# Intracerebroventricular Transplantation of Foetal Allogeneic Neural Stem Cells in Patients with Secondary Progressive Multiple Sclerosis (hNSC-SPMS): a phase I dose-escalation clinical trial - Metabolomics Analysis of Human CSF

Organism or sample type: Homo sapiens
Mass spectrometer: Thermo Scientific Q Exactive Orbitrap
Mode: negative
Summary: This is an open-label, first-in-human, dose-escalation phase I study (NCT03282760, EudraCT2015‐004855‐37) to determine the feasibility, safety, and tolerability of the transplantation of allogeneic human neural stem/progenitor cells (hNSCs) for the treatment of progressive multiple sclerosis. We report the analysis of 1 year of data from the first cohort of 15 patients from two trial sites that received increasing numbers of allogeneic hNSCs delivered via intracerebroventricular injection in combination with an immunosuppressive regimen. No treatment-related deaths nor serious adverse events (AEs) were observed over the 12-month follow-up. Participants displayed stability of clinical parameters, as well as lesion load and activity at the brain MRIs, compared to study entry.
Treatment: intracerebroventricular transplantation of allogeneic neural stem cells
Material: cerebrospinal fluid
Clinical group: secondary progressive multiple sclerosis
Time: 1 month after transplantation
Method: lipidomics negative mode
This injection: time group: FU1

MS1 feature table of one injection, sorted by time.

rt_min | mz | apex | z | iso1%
2.42 | 224.3775 | 8.9e4 | - | -
2.42 | 358.9933 | 6.7e4 | - | -
2.42 | 173.0243 | 5.9e4 | - | -
2.42 | 436.2055 | 4.9e4 | - | -
2.42 | 674.1283 | 4.5e4 | - | -
2.43 | 430.0173 | 1.0e5 | - | -
2.43 | 159.9446 | 8.4e4 | - | -
2.43 | 224.6721 | 7.6e4 | - | -
2.43 | 316.0577 | 7.2e4 | - | -
2.43 | 506.0515 | 6.7e4 | - | -
2.43 | 356.9967 | 5.9e4 | - | -
2.43 | 431.0178 | 5.8e4 | - | -
2.43 | 655.0678 | 5.6e4 | - | -
2.43 | 213.1492 | 4.8e4 | - | -
2.43 | 659.0276 | 4.5e4 | - | -
2.43 | 284.9918 | 4.4e4 | - | -
2.43 | 192.9804 | 4.0e4 | - | -
2.44 | 527.0203 | 6.1e4 | - | -
2.44 | 600.1296 | 4.9e4 | - | -
2.45 | 636.0372 | 7.3e4 | - | -
2.45 | 599.1304 | 6.9e4 | - | -
2.45 | 203.0291 | 5.6e4 | - | -
2.45 | 464.0972 | 4.3e4 | - | -
2.45 | 212.1288 | 5.3e4 | - | -
2.45 | 153.0659 | 3.7e4 | - | -
2.45 | 177.1024 | 3.2e4 | - | -
2.46 | 305.1976 | 7.1e4 | - | -
2.46 | 391.0196 | 7.1e4 | - | -
2.47 | 206.1626 | 6.3e4 | - | -
2.47 | 238.9583 | 5.7e4 | - | -
2.47 | 143.0701 | 2.0e4 | - | -
2.48 | 439.0690 | 4.0e4 | - | -
2.48 | 261.0418 | 1.2e5 | - | -
2.48 | 253.2170 | 7.4e4 | - | -
2.48 | 271.0131 | 7.3e4 | - | -
2.49 | 259.1189 | 8.2e4 | - | -
2.49 | 573.0895 | 4.7e4 | - | -
2.49 | 202.9874 | 3.9e4 | - | -
2.49 | 188.1286 | 3.3e4 | - | -
2.50 | 450.0615 | 1.1e5 | - | -
2.50 | 170.1178 | 9.1e4 | - | -
2.50 | 333.1383 | 6.5e4 | - | -
2.50 | 435.0083 | 3.2e4 | - | -
2.51 | 598.1301 | 1.2e5 | - | -
2.51 | 526.0908 | 7.4e4 | - | -
2.51 | 663.0558 | 5.4e4 | - | -
2.51 | 500.0734 | 4.4e4 | - | -
2.52 | 613.0767 | 1.2e5 | - | -
2.52 | 253.0749 | 9.8e4 | - | -
2.52 | 388.0617 | 7.9e4 | - | -
2.52 | 508.0301 | 4.8e4 | - | -
2.52 | 664.0539 | 4.1e4 | - | -
2.52 | 172.0968 | 2.7e4 | - | -
2.53 | 331.0527 | 9.9e4 | - | -
2.53 | 202.0289 | 7.3e4 | - | -
2.55 | 355.0007 | 1.2e5 | - | -
2.55 | 477.2490 | 9.1e4 | - | -
2.55 | 192.9806 | 4.7e4 | - | -
2.55 | 226.9868 | 1.1e5 | - | -
2.55 | 432.1233 | 1.1e5 | - | -
2.55 | 654.0901 | 9.3e4 | - | -
2.55 | 208.9759 | 8.3e4 | - | -
2.55 | 407.2652 | 8.1e4 | - | -
2.55 | 185.1540 | 7.3e4 | - | -
2.57 | 223.6767 | 1.2e5 | - | -
2.57 | 224.6715 | 9.7e4 | - | -
2.57 | 708.0772 | 9.7e4 | - | -
2.57 | 165.2611 | 9.6e4 | - | -
2.57 | 243.0356 | 9.1e4 | - | -
2.57 | 501.0692 | 8.7e4 | - | -
2.57 | 149.1982 | 7.1e4 | - | -
2.57 | 222.3181 | 6.0e4 | - | -
2.59 | 271.0131 | 1.1e5 | - | -
2.59 | 164.8180 | 8.0e4 | - | -
2.59 | 191.9831 | 5.0e4 | - | -
2.59 | 143.1067 | 3.3e4 | - | -
2.62 | 909.1869 | 9.7e4 | 1 | 88
2.62 | 228.1599 | 7.4e4 | - | -
2.62 | 195.1135 | 5.8e4 | - | -
2.63 | 311.1693 | 8.0e4 | - | -
2.63 | 150.0662 | 7.3e4 | - | -
2.64 | 417.3226 | 1.1e5 | - | -
2.64 | 187.0089 | 6.3e4 | - | -
2.64 | 157.0345 | 3.4e4 | - | -
2.65 | 531.0466 | 9.7e4 | - | -
2.65 | 224.6716 | 6.7e4 | - | -
2.65 | 184.0973 | 4.8e4 | - | -
2.65 | 151.0866 | 3.2e4 | - | -
2.65 | 269.2123 | 8.9e4 | - | -
2.65 | 508.0309 | 6.8e4 | - | -
2.66 | 223.1447 | 9.5e4 | - | -
2.66 | 143.0451 | 7.2e4 | - | -
2.66 | 161.0447 | 6.9e4 | - | -
2.66 | 148.0757 | 6.7e4 | - | -
2.66 | 183.1131 | 6.3e4 | - | -
2.67 | 154.0863 | 1.0e5 | - | -
2.68 | 407.2653 | 7.9e4 | - | -
2.68 | 699.0768 | 6.4e4 | - | -
2.70 | 1001.2164 | 1.1e5 | - | -
2.70 | 624.1277 | 1.0e5 | - | -
2.70 | 306.9610 | 8.4e4 | - | -
2.70 | 655.4222 | 6.4e4 | - | -
2.70 | 159.9746 | 4.3e4 | - | -
2.72 | 585.0991 | 1.1e5 | - | -
2.72 | 305.9640 | 9.5e4 | - | -
2.72 | 274.9720 | 8.5e4 | - | -
2.72 | 333.1383 | 8.1e4 | - | -
2.74 | 170.1178 | 7.2e4 | - | -
2.75 | 359.0116 | 1.2e5 | - | -
2.75 | 430.0175 | 1.1e5 | - | -
2.75 | 179.9040 | 1.1e5 | - | -
2.75 | 165.2609 | 7.8e4 | - | -
2.75 | 153.1022 | 5.9e4 | - | -
2.75 | 137.0264 | 4.3e4 | - | -
2.77 | 575.1071 | 1.1e5 | - | -
2.77 | 546.1175 | 8.5e4 | - | -
2.77 | 803.1061 | 8.4e4 | - | -
2.77 | 312.4990 | 8.4e4 | - | -
2.77 | 538.1317 | 8.2e4 | - | -
2.77 | 391.0196 | 6.6e4 | - | -
2.77 | 159.9474 | 4.3e4 | - | -
2.78 | 297.5813 | 1.0e5 | - | -
2.78 | 371.1208 | 1.0e5 | - | -
2.78 | 525.2479 | 8.4e4 | - | -
2.79 | 676.0981 | 1.0e5 | - | -
2.79 | 146.9648 | 1.0e5 | - | -
2.79 | 436.2063 | 8.7e4 | - | -
2.81 | 734.0662 | 6.2e4 | - | -
2.82 | 311.2956 | 1.0e5 | - | -
2.82 | 677.1282 | 8.1e4 | - | -
2.82 | 136.0505 | 3.6e4 | - | -
2.83 | 390.3128 | 1.0e5 | - | -
2.83 | 451.0233 | 9.7e4 | - | -
2.83 | 283.1662 | 7.4e4 | - | -
2.83 | 355.0321 | 6.0e4 | - | -
2.84 | 375.0244 | 1.1e5 | - | -
2.84 | 157.0860 | 4.0e4 | - | -
2.85 | 510.0660 | 8.8e4 | - | -
2.85 | 164.0820 | 5.0e4 | - | -
2.86 | 179.0557 | 1.0e5 | - | -
2.89 | 226.9869 | 1.2e5 | - | -
2.89 | 530.1371 | 1.1e5 | - | -
2.89 | 319.0341 | 1.1e5 | - | -
2.89 | 461.8409 | 1.0e5 | - | -
2.89 | 526.1104 | 1.0e5 | - | -
2.89 | 965.1946 | 7.9e4 | - | -
2.89 | 143.0452 | 5.9e4 | - | -
2.89 | 208.9758 | 5.4e4 | - | -
2.90 | 507.0320 | 1.2e5 | - | -
2.90 | 578.0572 | 1.2e5 | - | -
2.90 | 313.6566 | 1.2e5 | - | -
2.90 | 297.5812 | 1.1e5 | - | -
2.90 | 168.0400 | 9.6e4 | - | -
2.90 | 407.2654 | 9.1e4 | - | -
2.90 | 340.0000 | 7.4e4 | - | -
2.90 | 148.8177 | 4.2e4 | - | -
2.92 | 338.9892 | 1.1e5 | - | -
2.92 | 1072.2788 | 1.1e5 | - | -
2.92 | 312.4988 | 7.5e4 | - | -
2.92 | 1116.2110 | 7.4e4 | - | -
2.92 | 296.5116 | 6.6e4 | - | -
2.94 | 148.0758 | 6.5e4 | - | -
2.95 | 165.2610 | 1.2e5 | - | -
2.95 | 804.1632 | 1.1e5 | - | -
2.95 | 734.0653 | 1.0e5 | - | -
2.95 | 312.5045 | 7.4e4 | - | -
2.95 | 164.8205 | 7.2e4 | - | -
2.95 | 149.1984 | 5.5e4 | - | -
2.95 | 210.0661 | 4.7e4 | - | -
2.95 | 213.1492 | 4.6e4 | - | -
2.95 | 167.0438 | 1.0e5 | - | -
2.95 | 164.8184 | 8.3e4 | - | -
2.95 | 223.1450 | 7.4e4 | - | -
2.95 | 222.1246 | 4.8e4 | - | -
2.96 | 178.0978 | 6.0e4 | - | -
2.97 | 687.1142 | 6.8e4 | - | -
2.97 | 822.1655 | 6.2e4 | - | -
2.97 | 269.1510 | 5.8e4 | - | -
2.97 | 397.3325 | 4.2e4 | - | -
2.98 | 746.3901 | 1.2e5 | - | -
2.98 | 655.0671 | 9.2e4 | - | -
2.98 | 533.1554 | 8.0e4 | - | -
2.98 | 535.1543 | 4.9e4 | - | -
2.98 | 159.9747 | 3.9e4 | - | -
2.99 | 613.0760 | 9.9e4 | - | -
2.99 | 425.2767 | 4.7e4 | - | -
3.00 | 181.0976 | 5.8e4 | - | -
3.00 | 164.0821 | 5.1e4 | - | -
3.00 | 195.1135 | 4.8e4 | - | -
3.00 | 212.1290 | 3.8e4 | - | -
3.00 | 193.0979 | 3.0e4 | - | -
3.00 | 191.9832 | 2.2e4 | - | -
3.01 | 897.1526 | 4.6e4 | - | -
3.01 | 226.1445 | 3.3e4 | - | -
3.01 | 211.1448 | 3.3e4 | - | -
3.01 | 712.1641 | 2.7e4 | - | -
3.01 | 641.1073 | 5.1e4 | - | -
3.01 | 710.1653 | 4.8e4 | - | -
3.01 | 657.0671 | 4.8e4 | - | -
3.01 | 699.1501 | 4.4e4 | - | -
3.01 | 895.4042 | 4.4e4 | - | -
3.01 | 376.0427 | 3.8e4 | - | -
3.01 | 228.9659 | 3.0e4 | - | -
3.01 | 825.1139 | 2.4e4 | - | -
3.01 | 130.0400 | 2.2e4 | - | -
3.03 | 539.0925 | 1.1e5 | 1 | 57
3.03 | 589.0701 | 1.0e5 | 1 | 46
3.03 | 571.1118 | 1.0e5 | 1 | 50
3.03 | 771.1165 | 7.9e4 | - | -
3.03 | 453.0372 | 7.3e4 | - | -
3.03 | 479.0723 | 7.2e4 | - | -
3.03 | 232.9244 | 6.7e4 | - | -
3.03 | 772.1173 | 6.5e4 | 1 | 58
3.03 | 681.1501 | 4.9e4 | 1 | 46
3.03 | 703.1439 | 4.5e4 | - | -
3.03 | 563.1301 | 3.5e4 | - | -
3.03 | 163.0606 | 3.3e4 | - | -
3.03 | 317.0188 | 3.2e4 | - | -
3.03 | 714.0555 | 3.0e4 | - | -
3.04 | 274.9720 | 9.7e4 | - | -
3.04 | 1147.2768 | 8.9e4 | 1 | 106
3.04 | 415.0927 | 8.7e4 | - | -
3.04 | 693.1240 | 5.2e4 | - | -
3.04 | 659.1377 | 5.1e4 | - | -
3.04 | 306.9614 | 4.8e4 | - | -
3.04 | 343.0529 | 4.8e4 | - | -
3.04 | 414.9966 | 4.2e4 | - | -
3.04 | 211.0634 | 3.9e4 | - | -
3.04 | 1357.2802 | 3.8e4 | - | -
3.04 | 180.1023 | 3.3e4 | - | -
3.04 | 467.2866 | 2.9e4 | - | -
3.04 | 433.0673 | 2.9e4 | - | -
3.04 | 1266.2296 | 2.3e4 | - | -
3.04 | 271.0132 | 2.3e4 | - | -
3.05 | 748.1688 | 1.1e5 | 1 | 55
3.05 | 686.1167 | 1.0e5 | - | -
3.05 | 403.0926 | 9.4e4 | 1 | 34
3.05 | 519.8388 | 8.3e4 | - | -
3.05 | 658.1403 | 5.2e4 | - | -
3.05 | 168.0363 | 4.9e4 | - | -
3.05 | 1208.2522 | 4.7e4 | 1 | 74
3.05 | 505.1061 | 4.7e4 | - | -
3.05 | 884.1139 | 4.2e4 | - | -
3.05 | 227.0290 | 4.0e4 | - | -
3.05 | 164.8206 | 2.8e4 | - | -
3.05 | 224.1405 | 2.6e4 | - | -
3.05 | 688.1148 | 2.6e4 | - | -
3.05 | 193.0352 | 2.2e4 | - | -
3.06 | 389.0950 | 6.6e4 | - | -
3.06 | 584.0484 | 5.2e4 | - | -
3.06 | 163.0869 | 4.3e4 | - | -
3.06 | 1297.3066 | 3.4e4 | - | -
3.06 | 239.1403 | 2.7e4 | - | -
3.06 | 321.0628 | 2.2e4 | - | -
3.07 | 831.0834 | 6.4e4 | 1 | 71
3.07 | 492.9961 | 4.7e4 | - | -
3.07 | 717.1053 | 3.7e4 | - | -
3.07 | 753.1024 | 3.1e4 | - | -
3.07 | 886.1109 | 2.9e4 | - | -
3.07 | 726.1271 | 2.2e4 | - | -
3.07 | 208.1087 | 2.1e4 | - | -
3.08 | 685.1749 | 9.2e4 | 1 | 32
3.08 | 755.1327 | 8.1e4 | 1 | 52
3.08 | 1345.2069 | 4.1e4 | - | -
3.08 | 738.0923 | 3.4e4 | - | -
3.08 | 411.3484 | 3.2e4 | - | -
3.09 | 297.2800 | 3.2e4 | - | -
3.09 | 657.0672 | 2.6e4 | - | -
3.09 | 192.1139 | 2.5e4 | - | -
3.09 | 221.1294 | 3.6e4 | - | -
3.09 | 449.0986 | 2.5e4 | - | -
3.09 | 185.0925 | 1.6e4 | - | -
3.09 | 639.0365 | 1.4e4 | - | -
3.10 | 175.0869 | 1.6e4 | - | -
3.11 | 449.0616 | 3.7e4 | - | -
3.11 | 729.0875 | 1.8e4 | - | -
3.12 | 267.1719 | 1.6e4 | - | -
3.13 | 729.1423 | 9.3e4 | 1 | 67
3.13 | 646.1315 | 2.4e4 | - | -
3.13 | 715.1266 | 2.2e4 | - | -
3.13 | 705.0974 | 1.4e4 | - | -
3.13 | 748.1402 | 1.2e5 | 1 | 58
3.13 | 685.1498 | 3.6e4 | 1 | 63
3.13 | 769.1848 | 1.8e4 | - | -
3.13 | 174.9917 | 1.2e4 | - | -
3.14 | 721.1260 | 1.0e5 | 1 | 62
3.14 | 387.0615 | 3.3e4 | - | -
3.14 | 327.0943 | 2.7e4 | - | -
3.14 | 463.0607 | 2.6e4 | - | -
3.14 | 833.1918 | 2.6e4 | 1 | 62
3.14 | 922.1339 | 1.8e4 | - | -
3.14 | 205.1593 | 1.3e4 | - | -
3.15 | 219.1136 | 1.6e4 | - | -
3.15 | 202.0982 | 1.5e4 | - | -
3.15 | 625.1493 | 7.2e4 | 1 | 59
3.15 | 669.1759 | 3.5e4 | - | -
3.15 | 953.1241 | 2.9e4 | - | -
3.15 | 954.1240 | 2.8e4 | 1 | 73
3.15 | 688.1463 | 2.4e4 | 1 | 64
3.15 | 727.1090 | 2.0e4 | 1 | 71
3.15 | 223.1199 | 1.8e4 | - | -
3.15 | 923.1341 | 1.7e4 | - | -
3.15 | 845.1830 | 1.6e4 | - | -
3.15 | 297.1535 | 1.4e4 | - | -
3.16 | 661.1259 | 2.8e4 | - | -
3.16 | 663.1242 | 2.0e4 | - | -
3.16 | 915.6001 | 1.9e4 | - | -
3.16 | 161.0712 | 1.5e4 | - | -
3.16 | 656.1598 | 1.5e4 | - | -
3.17 | 579.0705 | 1.1e5 | - | -
3.17 | 311.2959 | 1.1e5 | 1 | 28
3.17 | 580.0712 | 7.1e4 | 1 | 48
3.17 | 857.0942 | 6.4e4 | - | -
3.17 | 825.1131 | 1.8e4 | - | -
3.17 | 191.0821 | 1.8e4 | - | -
3.17 | 222.6841 | 1.7e4 | - | -
3.17 | 171.0192 | 1.5e4 | - | -
3.17 | 647.1302 | 1.4e4 | - | -
3.17 | 239.4452 | 1.3e4 | - | -
3.18 | 824.1469 | 1.1e5 | 1 | 68
3.18 | 761.1509 | 4.2e4 | 1 | 74
3.18 | 179.0819 | 2.5e4 | - | -
3.18 | 205.0978 | 1.6e4 | - | -
3.18 | 459.3275 | 1.4e4 | - | -
3.18 | 375.2939 | 1.4e4 | - | -
3.18 | 227.0289 | 1.4e4 | - | -
3.18 | 245.1509 | 1.3e4 | - | -
3.18 | 196.0974 | 1.2e4 | - | -
3.18 | 242.1398 | 1.1e4 | - | -
3.18 | 337.3118 | 7.5e4 | 1 | 27
3.18 | 670.1765 | 1.9e4 | - | -
3.18 | 166.0978 | 1.3e4 | - | -
3.18 | 226.1083 | 1.2e4 | - | -
3.19 | 154.0865 | 7.5e4 | - | -
3.19 | 425.3640 | 3.0e4 | - | -
3.19 | 818.5924 | 2.2e4 | - | -
3.19 | 921.1341 | 1.9e4 | - | -
3.19 | 259.1220 | 1.8e4 | - | -
3.19 | 381.3743 | 1.7e4 | - | -
3.19 | 194.1181 | 1.3e4 | - | -
3.20 | 255.1352 | 2.6e4 | - | -
3.20 | 237.1244 | 1.5e4 | - | -
3.20 | 521.1016 | 4.9e4 | - | -
3.20 | 234.1249 | 1.9e4 | - | -
3.20 | 653.1445 | 1.8e4 | - | -
3.20 | 231.0905 | 1.2e4 | - | -
3.21 | 789.1460 | 5.5e4 | - | -
3.21 | 790.1446 | 5.5e4 | 1 | 73
3.22 | 669.1427 | 2.0e4 | - | -
3.22 | 253.1559 | 1.5e4 | - | -
3.23 | 317.9771 | 1.5e4 | - | -
3.23 | 194.0930 | 1.5e4 | - | -
3.23 | 271.2284 | 1.0e4 | - | -
3.24 | 859.0922 | 6.9e4 | 1 | 62
3.24 | 858.0949 | 5.1e4 | - | -
3.24 | 655.0903 | 3.7e4 | 1 | 52
3.24 | 749.1349 | 3.2e4 | - | -
3.24 | 713.0531 | 2.7e4 | - | -
3.24 | 235.1452 | 1.2e4 | - | -
3.24 | 135.0553 | 1.2e4 | - | -
3.24 | 200.1733 | 1.0e4 | - | -
3.24 | 162.0664 | 9.8e3 | - | -
3.24 | 779.1171 | 1.0e5 | 1 | 69
3.24 | 827.1747 | 3.0e4 | 1 | 63
3.24 | 325.3116 | 2.3e4 | - | -
3.24 | 867.1884 | 1.8e4 | - | -
3.24 | 164.0709 | 1.3e4 | - | -
3.26 | 956.1549 | 6.4e4 | 1 | 78
3.26 | 894.2058 | 2.4e4 | 1 | 75
3.26 | 714.0548 | 1.8e4 | - | -
3.26 | 868.1888 | 1.7e4 | - | -
3.26 | 876.1463 | 1.4e4 | - | -
3.26 | 533.1561 | 1.1e5 | 1 | 51
3.26 | 929.1339 | 2.8e4 | 1 | 85
3.26 | 228.1240 | 2.7e4 | - | -
3.26 | 439.3796 | 2.0e4 | - | -
3.26 | 241.1560 | 1.7e4 | - | -
3.26 | 223.1086 | 1.5e4 | - | -
3.26 | 460.0813 | 1.3e4 | - | -
3.26 | 205.1593 | 1.2e4 | - | -
3.26 | 152.0819 | 1.1e4 | - | -
3.27 | 250.1563 | 1.8e4 | - | -
3.28 | 267.1356 | 1.3e4 | - | -
3.28 | 265.1562 | 1.3e4 | - | -
3.28 | 187.1083 | 9.1e3 | - | -
3.28 | 376.9881 | 2.5e4 | - | -
3.28 | 272.1509 | 1.4e4 | - | -
3.28 | 167.0194 | 1.2e4 | - | -
3.28 | 194.1182 | 1.2e4 | - | -
3.28 | 203.0591 | 9.9e3 | - | -
3.29 | 365.0323 | 2.3e4 | - | -
3.29 | 393.9633 | 1.9e4 | - | -
3.29 | 150.0551 | 1.2e4 | - | -
3.30 | 730.1786 | 4.7e4 | - | -
3.30 | 524.1126 | 1.8e4 | - | -
3.30 | 339.3271 | 5.6e4 | 1 | 23
3.30 | 400.9989 | 1.4e4 | - | -
3.31 | 731.1772 | 3.7e4 | 1 | 43
3.31 | 236.9772 | 2.2e4 | - | -
3.31 | 177.9676 | 2.0e4 | - | -
